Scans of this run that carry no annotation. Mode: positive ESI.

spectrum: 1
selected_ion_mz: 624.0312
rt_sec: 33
393.9681(45),
415.9728(32),
455.9879(43),
475.9920(43),
477.9883(80),
540.0045(141),
541.0099(30),
558.0181(60),
622.0297(999),
624.0325(34)
$$$$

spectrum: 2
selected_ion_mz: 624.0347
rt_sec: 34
393.9713(40),
455.9864(33),
475.9904(40),
477.9892(72),
540.0046(149),
558.0171(57),
622.0288(999),
624.0330(34)
$$$$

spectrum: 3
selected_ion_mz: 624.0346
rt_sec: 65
393.9687(38),
413.9748(31),
415.9713(38),
475.9900(34),
477.9879(52),
540.0047(176),
558.0145(48),
622.0290(999)
$$$$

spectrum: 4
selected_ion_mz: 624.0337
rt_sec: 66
393.9702(38),
413.9785(35),
455.9869(34),
475.9887(37),
477.9871(64),
540.0053(147),
558.0162(49),
622.0289(999),
624.0302(41)
$$$$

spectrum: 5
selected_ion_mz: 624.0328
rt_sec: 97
393.9697(45),
455.9859(37),
475.9921(42),
477.9898(66),
540.0058(149),
558.0153(62),
622.0289(999),
624.0333(34)
$$$$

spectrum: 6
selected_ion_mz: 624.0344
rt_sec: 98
393.9687(32),
455.9866(34),
475.9915(36),
477.9885(66),
540.0059(142),
558.0164(47),
622.0300(999),
624.0316(35)
$$$$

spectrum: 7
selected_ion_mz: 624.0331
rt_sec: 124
331.9521(30),
393.9699(41),
415.9704(32),
455.9879(34),
475.9908(50),
477.9875(80),
540.0049(166),
558.0157(64),
622.0287(999),
624.0350(36)
$$$$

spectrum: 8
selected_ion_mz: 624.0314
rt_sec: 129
331.9531(33),
393.9709(33),
413.9776(34),
455.9861(35),
475.9910(42),
477.9908(65),
540.0055(160),
558.0155(65),
622.0292(999),
624.0306(33)
$$$$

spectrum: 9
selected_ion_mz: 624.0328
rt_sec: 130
393.9698(52),
413.9764(34),
415.9711(39),
455.9860(48),
475.9924(44),
477.9877(57),
540.0049(149),
558.0165(70),
622.0289(999),
624.0356(30)
$$$$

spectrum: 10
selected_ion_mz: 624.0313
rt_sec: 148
393.9688(47),
475.9924(55),
477.9880(71),
540.0048(157),
558.0131(49),
622.0296(999),
624.0341(36)
$$$$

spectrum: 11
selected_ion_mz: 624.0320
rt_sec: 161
393.9695(43),
455.9821(41),
475.9910(49),
477.9887(69),
540.0066(156),
558.0142(54),
622.0294(999),
624.0345(32)
$$$$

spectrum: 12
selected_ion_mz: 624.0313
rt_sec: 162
331.9524(35),
393.9686(56),
415.9716(40),
455.9864(41),
475.9937(41),
477.9899(72),
540.0051(150),
558.0162(65),
622.0289(999),
624.0317(36)
$$$$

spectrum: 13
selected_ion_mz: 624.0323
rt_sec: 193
393.9681(38),
413.9763(44),
455.9851(34),
475.9940(42),
477.9866(67),
540.0063(155),
558.0173(50),
622.0307(999)
$$$$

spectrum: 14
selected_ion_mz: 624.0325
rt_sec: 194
331.9526(32),
393.9703(52),
413.9761(34),
455.9915(63),
475.9935(46),
477.9892(73),
540.0054(169),
558.0167(68),
622.0305(999)
$$$$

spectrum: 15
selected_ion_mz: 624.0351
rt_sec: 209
331.9536(31),
393.9691(53),
415.9699(37),
455.9860(33),
475.9928(51),
477.9884(67),
540.0076(200),
558.0163(57),
622.0284(999)
$$$$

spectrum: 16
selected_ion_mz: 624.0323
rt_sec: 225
393.9686(49),
415.9751(42),
455.9848(32),
477.9888(51),
540.0057(142),
558.0159(63),
622.0291(999)
$$$$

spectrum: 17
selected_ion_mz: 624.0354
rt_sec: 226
393.9694(34),
415.9724(31),
455.9868(60),
475.9954(37),
477.9893(64),
540.0044(149),
558.0150(49),
622.0288(999)
$$$$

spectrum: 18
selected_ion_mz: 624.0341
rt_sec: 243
393.9695(41),
415.9726(34),
455.9842(31),
475.9951(41),
477.9894(77),
540.0059(135),
558.0165(64),
622.0289(999),
624.0333(40)
$$$$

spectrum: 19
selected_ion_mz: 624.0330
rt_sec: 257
393.9678(51),
455.9860(40),
475.9916(62),
477.9877(72),
540.0039(146),
558.0173(55),
622.0287(999),
624.0367(30)
$$$$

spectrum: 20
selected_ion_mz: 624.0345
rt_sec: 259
393.9698(36),
455.9846(31),
475.9936(38),
477.9899(68),
540.0067(141),
558.0161(58),
622.0289(999),
624.0313(31)
$$$$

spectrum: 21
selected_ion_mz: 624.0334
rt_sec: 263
393.9699(45),
415.9727(32),
455.9858(44),
475.9950(35),
477.9872(75),
540.0051(156),
558.0136(65),
622.0288(999),
624.0356(31)
$$$$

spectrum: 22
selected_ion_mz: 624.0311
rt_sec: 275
331.9541(35),
393.9710(45),
415.9757(37),
455.9847(39),
475.9930(42),
477.9891(82),
540.0049(182),
558.0160(56),
622.0286(999)
$$$$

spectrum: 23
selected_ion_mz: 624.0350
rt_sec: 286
393.9709(41),
455.9845(51),
475.9953(42),
477.9892(50),
540.0070(173),
558.0152(57),
622.0295(999),
624.0368(40)
$$$$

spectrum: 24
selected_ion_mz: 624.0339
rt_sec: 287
393.9715(49),
455.9875(47),
475.9929(47),
477.9879(70),
540.0050(135),
558.0130(59),
622.0281(999),
624.0316(32)
$$$$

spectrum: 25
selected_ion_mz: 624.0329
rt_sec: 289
393.9694(53),
413.9759(30),
415.9720(37),
455.9863(41),
475.9924(31),
477.9907(69),
540.0059(140),
558.0177(43),
622.0291(999)
$$$$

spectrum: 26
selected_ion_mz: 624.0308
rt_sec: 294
393.9702(35),
413.9769(34),
415.9703(38),
455.9865(39),
475.9902(51),
477.9901(78),
540.0038(166),
558.0156(65),
622.0290(999)
$$$$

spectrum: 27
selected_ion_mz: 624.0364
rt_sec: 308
331.9553(32),
393.9690(59),
415.9718(36),
455.9877(38),
475.9954(53),
477.9870(59),
540.0057(172),
541.0073(39),
558.0194(58),
622.0298(999),
624.0365(34)
$$$$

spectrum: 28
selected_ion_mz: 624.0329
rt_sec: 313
393.9692(34),
413.9749(34),
415.9706(35),
455.9851(36),
475.9924(42),
477.9892(57),
540.0052(153),
558.0161(64),
622.0301(999),
624.0307(32)
$$$$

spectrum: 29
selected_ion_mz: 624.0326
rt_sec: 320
331.9526(36),
351.9599(30),
393.9687(50),
413.9762(48),
415.9688(37),
455.9883(35),
475.9940(45),
477.9868(76),
540.0066(157),
558.0144(44),
622.0286(999)
$$$$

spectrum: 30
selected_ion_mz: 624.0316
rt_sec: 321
393.9675(45),
455.9885(38),
475.9921(48),
477.9885(69),
540.0070(146),
558.0154(66),
622.0289(999),
624.0349(34)
$$$$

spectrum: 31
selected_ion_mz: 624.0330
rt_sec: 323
393.9705(42),
415.9716(38),
455.9865(42),
475.9917(47),
477.9890(73),
540.0065(140),
558.0157(71),
622.0280(999),
624.0341(37)
$$$$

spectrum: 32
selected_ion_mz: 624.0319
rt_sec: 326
393.9706(36),
455.9892(32),
475.9940(39),
477.9890(49),
540.0062(148),
558.0156(45),
622.0284(999),
624.0336(32)
$$$$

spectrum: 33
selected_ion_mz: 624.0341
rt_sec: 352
393.9691(41),
455.9888(36),
475.9903(39),
477.9892(75),
540.0058(150),
558.0118(44),
622.0293(999),
624.0318(38)
$$$$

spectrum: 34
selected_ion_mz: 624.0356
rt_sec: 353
331.9511(31),
393.9704(36),
455.9868(46),
475.9940(48),
477.9866(70),
540.0053(182),
558.0182(57),
622.0296(999),
624.0324(32)
$$$$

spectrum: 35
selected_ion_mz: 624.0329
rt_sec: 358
393.9695(60),
413.9774(34),
455.9850(52),
475.9934(40),
477.9893(88),
540.0052(194),
541.0037(34),
558.0142(68),
622.0296(999),
624.0378(36)
$$$$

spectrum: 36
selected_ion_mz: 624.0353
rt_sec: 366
393.9692(56),
413.9738(31),
455.9864(37),
475.9951(45),
477.9878(58),
540.0059(163),
558.0162(56),
622.0287(999),
624.0322(42)
$$$$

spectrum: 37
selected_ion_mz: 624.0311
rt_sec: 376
393.9715(44),
413.9731(35),
455.9879(44),
475.9933(44),
477.9892(68),
540.0059(167),
541.0076(30),
558.0139(73),
622.0284(999)
$$$$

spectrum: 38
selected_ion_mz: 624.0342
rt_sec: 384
393.9709(49),
415.9730(37),
455.9884(62),
475.9948(41),
477.9864(71),
540.0062(166),
558.0140(60),
622.0290(999)
$$$$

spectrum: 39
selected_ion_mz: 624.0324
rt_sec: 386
393.9719(39),
475.9915(46),
477.9877(76),
540.0065(152),
558.0169(53),
622.0294(999),
624.0326(36)
$$$$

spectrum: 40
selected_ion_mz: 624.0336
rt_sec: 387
331.9523(33),
393.9695(55),
415.9727(31),
455.9876(33),
475.9915(53),
477.9904(70),
540.0045(172),
541.0063(33),
558.0136(47),
622.0291(999)
$$$$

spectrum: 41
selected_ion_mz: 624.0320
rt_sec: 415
393.9712(65),
455.9871(50),
475.9938(50),
477.9878(52),
540.0060(186),
558.0171(66),
622.0288(999),
624.0330(43)
$$$$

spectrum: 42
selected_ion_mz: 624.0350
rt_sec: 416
475.9934(49),
477.9891(71),
540.0066(147),
558.0126(78),
622.0297(999),
624.0330(41)
$$$$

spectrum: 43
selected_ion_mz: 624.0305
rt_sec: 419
393.9706(35),
415.9741(39),
455.9867(36),
475.9953(57),
477.9890(60),
540.0073(183),
558.0171(65),
622.0287(999),
624.0345(45)
$$$$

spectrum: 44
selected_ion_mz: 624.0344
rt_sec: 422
393.9702(46),
415.9713(39),
455.9891(40),
475.9942(52),
477.9868(71),
540.0049(160),
558.0161(58),
622.0287(999)
$$$$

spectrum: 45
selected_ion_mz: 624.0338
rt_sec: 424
393.9706(55),
415.9696(41),
455.9863(42),
475.9901(56),
477.9894(79),
540.0058(140),
558.0137(53),
622.0295(999),
624.0322(31)
$$$$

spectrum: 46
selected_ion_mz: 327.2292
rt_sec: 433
92.9878(130),
111.0494(122),
171.0767(143),
176.8522(148),
181.0321(150),
199.0495(133),
236.9008(131),
242.9012(126),
261.8447(150),
263.0555(124),
271.0896(133),
280.8927(143),
311.2338(130),
327.2276(999)
$$$$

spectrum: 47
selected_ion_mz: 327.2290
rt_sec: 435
97.9674(113),
117.9680(118),
131.0860(95),
139.1115(95),
174.9042(98),
176.0522(98),
187.1134(93),
197.1359(106),
220.8612(99),
221.9689(95),
273.1447(112),
286.8506(118),
289.8277(98),
327.2287(999)
$$$$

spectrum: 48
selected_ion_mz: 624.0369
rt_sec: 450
455.9846(41),
475.9941(45),
477.9885(76),
540.0051(176),
558.0164(66),
622.0286(999),
624.0326(40)
$$$$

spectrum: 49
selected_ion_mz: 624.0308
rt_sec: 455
393.9717(49),
475.9933(31),
477.9892(54),
540.0078(178),
558.0152(43),
622.0294(999),
624.0375(34)
$$$$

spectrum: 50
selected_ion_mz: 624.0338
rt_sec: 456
331.9502(38),
393.9676(54),
413.9728(31),
455.9865(42),
475.9945(45),
477.9874(78),
540.0061(179),
558.0143(53),
622.0292(999),
624.0285(33)
$$$$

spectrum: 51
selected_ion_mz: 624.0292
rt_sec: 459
331.9510(30),
393.9716(33),
415.9696(38),
455.9880(43),
475.9926(38),
477.9888(75),
540.0055(178),
558.0177(45),
622.0300(999),
624.0294(32)
$$$$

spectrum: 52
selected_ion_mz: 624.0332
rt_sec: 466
393.9709(49),
413.9788(32),
475.9922(37),
477.9891(51),
540.0056(174),
541.0058(31),
558.0144(49),
622.0286(999)
$$$$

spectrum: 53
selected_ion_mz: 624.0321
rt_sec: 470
331.9560(31),
393.9701(50),
413.9788(36),
415.9688(30),
455.9871(31),
475.9918(46),
477.9895(64),
540.0060(143),
558.0167(57),
622.0288(999)
$$$$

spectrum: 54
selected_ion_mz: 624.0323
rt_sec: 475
331.9521(36),
393.9704(50),
413.9771(37),
415.9741(31),
475.9904(37),
477.9911(77),
540.0056(151),
558.0201(62),
622.0289(999),
624.0342(35)
$$$$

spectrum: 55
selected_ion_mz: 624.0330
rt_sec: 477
393.9706(43),
413.9805(37),
455.9879(33),
475.9923(38),
477.9879(85),
540.0060(137),
558.0137(48),
622.0303(999)
$$$$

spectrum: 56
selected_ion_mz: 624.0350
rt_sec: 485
331.9551(30),
351.9596(46),
393.9682(46),
413.9746(41),
455.9877(56),
475.9921(48),
477.9889(76),
540.0046(199),
558.0180(72),
622.0306(999),
624.0342(31)
$$$$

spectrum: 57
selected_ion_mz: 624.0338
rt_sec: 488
331.9543(31),
393.9701(40),
455.9861(44),
475.9904(34),
477.9879(55),
540.0051(155),
558.0179(46),
622.0286(999),
624.0325(42)
$$$$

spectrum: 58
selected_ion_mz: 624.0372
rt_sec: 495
413.9776(36),
415.9711(37),
475.9955(37),
477.9900(75),
540.0054(147),
558.0128(63),
622.0304(999)
$$$$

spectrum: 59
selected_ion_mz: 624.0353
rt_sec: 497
393.9664(49),
455.9854(50),
475.9918(32),
477.9886(72),
540.0049(143),
558.0142(63),
622.0287(999),
624.0298(36)
$$$$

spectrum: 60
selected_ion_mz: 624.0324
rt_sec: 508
331.9515(45),
393.9691(51),
413.9763(39),
415.9751(36),
455.9884(45),
475.9909(67),
477.9904(70),
540.0050(168),
541.0101(38),
558.0161(54),
622.0292(999),
624.0403(30)
$$$$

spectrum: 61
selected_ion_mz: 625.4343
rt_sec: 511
310.1565(54),
311.1644(34),
331.9523(57),
351.9569(44),
393.9671(45),
415.9741(67),
457.9801(36),
475.9851(61),
477.9895(64),
540.0048(100),
541.0073(56),
558.0161(51),
622.0280(999),
623.0311(410)
$$$$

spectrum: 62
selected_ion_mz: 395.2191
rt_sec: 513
156.9769(348),
158.9945(596),
173.0113(743),
174.9903(999),
181.0580(410),
184.9842(541),
185.0083(350),
187.0312(420),
189.0050(645),
191.0050(353),
198.9998(305),
199.0254(569),
313.1661(420),
331.1746(382)
$$$$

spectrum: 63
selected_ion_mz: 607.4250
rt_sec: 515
115.9559(291),
170.0014(214),
184.0198(251),
198.0333(279),
202.0304(220),
254.0934(295),
295.1958(358),
301.1356(229),
308.1404(259),
310.1559(999),
312.1655(336),
313.1733(216),
313.2004(233),
346.1927(251)
$$$$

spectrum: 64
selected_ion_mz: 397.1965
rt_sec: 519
97.9667(398),
126.9673(387),
142.9966(378),
147.0107(373),
158.9919(581),
170.9969(468),
173.0120(393),
174.9924(999),
176.9818(597),
177.0053(414),
185.0057(409),
199.0009(445),
313.1630(418),
331.2113(402)
$$$$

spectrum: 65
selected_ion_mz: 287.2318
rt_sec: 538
105.0677(257),
107.0849(283),
119.0842(239),
131.0824(203),
133.1013(279),
135.1160(233),
143.0843(361),
171.1102(345),
173.1271(213),
187.1396(496),
204.8558(289),
210.8808(247),
269.2369(231),
287.2293(999)
$$$$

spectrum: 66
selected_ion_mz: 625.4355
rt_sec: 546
269.9335(55),
289.9381(53),
311.9458(42),
351.9592(71),
393.9646(94),
415.9744(64),
457.9833(51),
475.9916(87),
477.9902(63),
540.0026(186),
541.0101(61),
558.0178(68),
622.0273(999),
623.0282(447)
$$$$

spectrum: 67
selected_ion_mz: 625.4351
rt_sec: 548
269.9344(38),
310.1647(48),
331.9527(38),
393.9714(57),
394.9781(35),
414.9647(38),
455.9872(39),
475.9953(58),
477.9882(131),
540.0018(208),
541.0084(61),
558.0151(35),
622.0289(999),
623.0316(421)
$$$$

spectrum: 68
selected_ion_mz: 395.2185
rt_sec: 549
153.0173(432),
156.9811(441),
158.9972(789),
167.0323(638),
170.9957(695),
173.0114(722),
174.9890(951),
176.9878(516),
181.0510(599),
184.9872(540),
185.0097(722),
189.0052(999),
198.9973(562),
331.1789(500)
$$$$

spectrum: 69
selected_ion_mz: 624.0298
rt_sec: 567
331.9532(31),
393.9683(49),
415.9665(46),
455.9830(35),
475.9947(44),
477.9899(77),
540.0032(141),
541.0069(31),
558.0140(46),
622.0292(999),
624.0364(39)
$$$$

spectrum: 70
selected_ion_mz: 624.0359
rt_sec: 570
393.9695(34),
455.9871(36),
475.9927(32),
477.9885(63),
540.0064(185),
558.0184(66),
622.0300(999)
$$$$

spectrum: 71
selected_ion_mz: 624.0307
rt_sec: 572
415.9703(31),
455.9883(43),
475.9902(31),
477.9896(82),
540.0069(131),
558.0178(59),
622.0291(999)
$$$$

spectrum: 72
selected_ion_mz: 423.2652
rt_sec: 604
159.0004(405),
167.0150(388),
170.9990(696),
173.0145(999),
174.9969(983),
177.0032(336),
184.9939(331),
185.0144(501),
187.0116(363),
189.0097(612),
201.0228(343),
341.2085(436),
343.2063(433),
359.2185(583)
$$$$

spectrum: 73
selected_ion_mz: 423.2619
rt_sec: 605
155.0370(613),
158.9982(968),
170.9980(895),
173.0148(874),
174.9966(928),
181.0569(523),
184.9928(627),
185.0150(730),
189.0117(999),
199.0086(639),
199.0291(704),
213.0351(587),
341.2063(618),
359.2149(747)
$$$$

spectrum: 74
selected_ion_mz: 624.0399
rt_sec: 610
331.9619(36),
393.9738(45),
455.9945(43),
475.9994(47),
477.9963(70),
540.0126(149),
558.0237(62),
622.0368(999)
$$$$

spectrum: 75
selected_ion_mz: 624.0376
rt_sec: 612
393.9746(50),
415.9735(40),
455.9888(46),
477.9889(61),
540.0091(169),
558.0174(56),
622.0336(999),
624.0334(45)
$$$$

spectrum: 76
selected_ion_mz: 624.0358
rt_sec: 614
331.9538(35),
393.9721(35),
413.9759(40),
455.9871(36),
475.9925(40),
477.9870(74),
540.0087(139),
541.0086(32),
558.0172(54),
622.0315(999),
624.0311(31)
$$$$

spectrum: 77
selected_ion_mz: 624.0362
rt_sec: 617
393.9685(40),
413.9765(32),
415.9735(32),
475.9919(36),
477.9867(73),
540.0082(166),
558.0140(47),
622.0291(999),
624.0306(40)
$$$$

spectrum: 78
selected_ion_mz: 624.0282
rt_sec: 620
331.9497(37),
393.9672(63),
415.9691(33),
455.9841(50),
475.9907(58),
477.9854(59),
540.0024(195),
558.0110(74),
622.0273(999),
624.0296(39)
$$$$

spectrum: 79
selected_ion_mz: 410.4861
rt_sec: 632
109.1013(134),
110.9947(135),
123.1158(121),
128.9352(144),
139.1023(141),
149.0309(119),
173.0111(128),
239.8493(141),
242.2963(130),
260.1455(125),
301.1406(148),
341.2460(141),
363.1442(128),
410.4837(999)
$$$$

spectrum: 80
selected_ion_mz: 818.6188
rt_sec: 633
135.1199(435),
149.1425(199),
184.0797(693),
265.2593(231),
339.2917(218),
352.2960(408),
396.4199(204),
608.5970(223),
630.5882(228),
631.5818(508),
633.5998(999),
634.6053(532),
635.6100(210),
675.6439(234)
$$$$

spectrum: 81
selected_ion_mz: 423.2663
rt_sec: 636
155.0384(434),
156.9846(341),
167.0399(395),
171.0009(519),
172.9941(361),
173.0171(480),
174.9961(999),
181.0567(363),
185.0186(602),
187.0296(453),
189.0111(685),
199.0088(361),
199.0330(635),
359.2200(548)
$$$$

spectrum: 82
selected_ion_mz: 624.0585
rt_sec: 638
456.0065(41),
476.0115(48),
478.0065(82),
540.0275(162),
558.0388(66),
622.0543(999),
624.0586(32)
$$$$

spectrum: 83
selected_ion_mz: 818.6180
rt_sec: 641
111.1227(173),
184.0803(561),
196.0368(185),
265.2592(238),
352.2876(270),
416.2253(169),
421.3060(180),
603.5482(207),
605.5801(178),
631.5881(513),
632.5785(178),
632.6052(190),
633.6063(999),
634.6113(662)
$$$$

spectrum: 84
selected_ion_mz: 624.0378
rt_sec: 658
331.9554(35),
393.9728(31),
455.9898(40),
475.9998(45),
477.9904(64),
540.0078(132),
558.0188(50),
622.0333(999),
624.0380(37)
$$$$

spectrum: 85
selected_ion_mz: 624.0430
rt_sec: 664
289.9494(46),
393.9724(54),
455.9881(39),
475.9957(37),
477.9919(64),
540.0120(159),
558.0208(41),
622.0359(999)
$$$$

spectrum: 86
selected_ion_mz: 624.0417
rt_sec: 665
393.9768(36),
455.9891(36),
476.0001(35),
477.9940(61),
540.0158(178),
558.0217(58),
622.0381(999)
$$$$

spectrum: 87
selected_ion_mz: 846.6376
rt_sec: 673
109.1053(145),
155.0142(128),
184.0765(593),
265.2487(163),
339.2980(215),
352.2946(193),
395.3421(122),
415.3519(112),
440.0727(112),
659.6075(530),
660.6080(258),
661.6245(999),
662.6294(258),
663.6334(175)
$$$$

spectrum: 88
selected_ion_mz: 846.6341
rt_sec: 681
109.1037(211),
136.1229(121),
137.1315(127),
184.0765(999),
323.3265(147),
352.2864(235),
353.2960(118),
509.7797(118),
659.6056(527),
660.6010(226),
661.6288(513),
661.7049(137),
662.6316(793),
663.6253(125)
$$$$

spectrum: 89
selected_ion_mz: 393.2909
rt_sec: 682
149.0203(999),
150.0237(105),
158.9913(45),
174.9872(38),
184.9824(45),
189.0024(51),
193.0443(33),
391.2737(38),
393.2907(121)
$$$$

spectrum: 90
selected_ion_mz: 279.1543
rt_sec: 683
93.0650(160),
97.0982(127),
123.1029(118),
142.9973(110),
147.8995(166),
149.0215(999),
150.0274(107),
151.0319(173),
154.1280(103),
167.0372(110),
189.8995(142),
197.9094(125),
207.8846(109),
225.1142(142)
$$$$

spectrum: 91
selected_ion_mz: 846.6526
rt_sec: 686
135.1239(121),
163.1461(140),
184.0818(879),
185.0807(135),
206.2129(117),
339.3043(127),
397.3904(129),
608.0398(125),
659.6149(431),
660.6186(198),
661.6357(999),
662.6410(426),
663.6464(134),
664.6225(119)
$$$$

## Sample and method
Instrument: maXis
Method: aqueous extract, maXis
Run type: blank
Dataset: Human dataset
